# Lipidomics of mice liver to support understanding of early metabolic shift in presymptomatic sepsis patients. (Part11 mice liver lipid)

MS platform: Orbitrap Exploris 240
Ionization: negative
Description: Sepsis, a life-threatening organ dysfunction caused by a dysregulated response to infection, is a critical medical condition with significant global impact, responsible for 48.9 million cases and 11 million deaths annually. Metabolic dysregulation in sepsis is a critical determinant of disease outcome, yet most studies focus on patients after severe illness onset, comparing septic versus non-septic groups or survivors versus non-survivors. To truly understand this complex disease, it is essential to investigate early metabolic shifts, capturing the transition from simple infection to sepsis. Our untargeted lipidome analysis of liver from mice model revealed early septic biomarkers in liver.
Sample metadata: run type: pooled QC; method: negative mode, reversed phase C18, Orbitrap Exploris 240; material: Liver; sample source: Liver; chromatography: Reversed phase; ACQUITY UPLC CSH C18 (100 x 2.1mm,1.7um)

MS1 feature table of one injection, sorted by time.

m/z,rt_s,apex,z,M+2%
750.543,627,1.0e5,-,-
971.444,627,8.7e4,-,-
344.136,627,7.4e4,-,-
203.087,627,4.0e5,-,-
886.485,627,3.5e5,-,-
826.495,627,2.8e5,-,-
909.206,627,2.1e5,-,-
966.196,627,1.9e5,1,66
1088.126,627,1.4e5,-,-
789.144,627,9.4e4,-,-
277.184,627,9.1e4,-,-
729.107,627,7.6e4,-,-
507.122,627,7.3e4,-,-
1105.113,628,3.6e5,-,-
343.995,628,2.5e5,-,-
1128.171,628,1.9e5,1,-
1110.108,628,1.6e5,-,-
299.044,628,1.2e5,-,-
461.116,628,1.0e5,-,-
291.200,628,9.6e4,-,-
927.382,628,8.3e4,-,-
909.472,628,8.2e4,-,-
225.025,629,4.0e5,-,-
1107.110,629,3.5e5,1,-
911.464,629,3.0e5,1,-
1104.111,629,3.0e5,-,-
421.226,629,2.5e5,-,-
866.463,629,2.0e5,-,-
953.471,629,1.9e5,-,-
957.465,629,1.7e5,1,-
830.540,629,1.3e5,-,-
1011.480,629,1.1e5,-,-
922.462,629,1.1e5,-,-
1095.444,629,1.7e5,-,-
968.502,629,7.9e4,-,-
929.516,630,4.0e5,-,-
389.094,630,3.2e5,1,-
298.047,630,2.4e5,-,-
203.082,630,1.8e5,-,-
1026.110,630,1.3e5,-,-
224.027,631,4.4e5,1,-
241.056,631,4.1e5,-,-
1051.249,631,3.4e5,1,75
1021.218,631,2.6e5,1,-
920.464,631,1.7e5,-,-
227.493,631,8.4e4,-,-
923.463,631,8.2e4,-,-
1175.153,631,7.8e4,-,-
840.471,631,7.6e4,-,-
1064.489,631,7.3e4,-,-
766.467,631,4.4e5,-,-
865.509,631,3.9e5,1,-
829.534,631,2.5e5,-,-
978.496,631,2.2e5,-,-
1026.145,631,1.5e5,-,-
955.461,631,1.4e5,-,-
867.466,631,1.1e5,-,-
924.458,631,9.1e4,-,-
914.472,632,2.2e5,1,46
827.499,632,1.6e5,-,-
972.514,632,9.9e4,-,-
1050.252,632,8.1e4,-,-
277.184,633,9.6e4,-,-
1153.129,633,8.7e4,-,-
983.464,633,7.3e4,1,-
1026.450,633,4.8e5,-,-
901.524,633,2.8e5,-,-
918.487,633,2.2e5,-,-
1109.108,633,1.6e5,-,-
810.525,633,1.6e5,1,-
1025.446,633,1.5e5,-,-
1174.150,633,1.3e5,-,-
1010.477,633,1.3e5,-,-
1048.444,633,1.2e5,-,-
997.506,633,1.1e5,-,-
929.376,633,9.3e4,-,-
1177.152,633,9.0e4,-,-
326.187,633,7.6e4,-,-
980.457,634,2.2e5,-,-
231.932,634,2.1e5,-,-
887.487,634,1.9e5,-,-
882.522,634,1.8e5,-,-
775.546,634,1.1e5,-,-
581.525,634,1.0e5,-,-
1156.413,634,8.1e4,-,-
1012.480,634,7.6e4,-,-
1166.121,635,1.0e5,1,71
1034.476,635,8.7e4,-,-
1016.492,635,8.0e4,1,-
596.102,635,8.0e4,-,-
956.455,635,1.3e5,-,-
1145.198,635,1.3e5,1,98
595.101,635,1.2e5,-,-
1027.171,635,1.1e5,-,-
872.495,635,9.7e4,-,-
982.464,635,9.6e4,-,-
1129.171,635,7.7e4,-,-
1094.442,636,2.4e5,-,-
1100.459,636,1.7e5,1,-
892.485,636,1.7e5,-,-
970.439,636,1.4e5,-,-
922.513,636,1.0e5,-,-
1078.462,636,8.8e4,1,58
1163.432,636,8.7e4,1,-
774.544,637,1.9e5,-,-
860.541,637,1.8e5,1,-
1164.123,637,1.0e5,1,-
257.955,637,7.9e4,-,-
966.196,637,1.3e5,-,-
840.612,638,2.1e5,1,-
512.166,638,9.8e4,-,-
504.135,639,1.5e5,-,-
492.109,639,1.4e5,1,-
855.592,639,8.0e4,-,-
932.599,639,2.7e5,1,14
893.155,639,1.2e5,-,-
274.960,639,8.7e4,-,-
254.957,640,1.5e5,-,-
994.569,640,1.3e5,1,-
965.195,640,1.1e5,-,-
874.607,641,9.5e4,1,-
895.155,641,9.4e4,-,-
584.526,641,8.9e4,1,-
1062.556,641,8.6e4,1,-
894.156,642,1.0e5,-,-
221.842,643,3.6e5,-,-
205.840,643,3.3e5,-,-
207.837,643,3.2e5,-,-
229.874,643,1.4e5,-,-
231.918,643,1.0e5,-,-
220.814,643,7.4e4,-,-
218.817,643,7.2e4,-,-
788.581,644,4.3e5,1,-
261.892,647,1.6e5,-,-
255.822,647,1.6e5,-,-
209.834,647,1.2e5,-,-
263.889,647,1.0e5,-,-
221.889,647,7.5e4,-,-
894.538,650,8.5e4,-,-
832.566,652,1.9e5,1,-
776.340,652,1.3e5,-,-
778.338,652,1.2e5,1,-
705.512,652,7.6e4,-,-
827.511,652,7.4e4,-,-
819.594,653,1.2e5,1,-
862.488,653,8.0e4,-,-
880.606,654,2.5e5,1,-
777.474,654,1.5e5,1,18
946.500,654,8.9e4,-,-
1002.453,654,8.2e4,1,-
930.458,654,7.4e4,-,-
840.507,655,1.1e5,1,-
872.498,655,4.3e5,1,15
346.018,655,4.1e5,1,-
818.591,655,2.7e5,-,-
940.483,655,2.7e5,1,18
878.514,655,2.2e5,1,-
924.595,655,2.0e5,-,-
800.497,655,1.3e5,1,37
1008.470,655,1.1e5,-,-
773.499,655,9.3e4,-,-
565.281,655,9.3e4,-,-
203.087,655,9.2e4,-,-
743.139,655,9.1e4,-,-
826.501,655,8.8e4,-,-
838.596,656,3.4e5,-,-
494.106,657,1.2e5,-,-
1054.553,657,7.8e4,-,-
494.245,657,2.9e5,1,-
252.997,657,2.1e5,-,-
986.565,657,9.6e4,-,-
228.960,658,2.0e5,-,-
839.600,658,1.9e5,-,-
607.328,658,1.7e5,-,-
745.548,658,1.5e5,-,-
1072.167,658,9.5e4,-,-
271.007,659,1.7e5,-,-
306.937,659,1.3e5,-,-
925.597,659,1.2e5,-,-
904.618,659,1.0e5,1,-
208.977,659,8.6e4,-,-
808.607,659,4.7e5,1,13
225.897,659,1.4e5,-,-
1034.459,659,1.2e5,1,-
962.465,659,8.6e4,-,-
271.921,659,8.2e4,-,-
880.507,659,8.1e4,1,-
502.138,660,2.0e5,-,-
239.949,660,1.2e5,-,-
818.533,660,1.2e5,1,-
906.508,660,9.4e4,-,-
1071.167,660,7.6e4,-,-
491.359,661,1.1e5,1,-
859.518,661,1.1e5,-,-
936.519,661,9.5e4,1,-
1041.480,661,9.0e4,1,-
1073.166,661,8.4e4,1,31
832.502,662,1.6e5,1,43
894.487,662,1.2e5,1,-
972.489,663,3.6e5,1,17
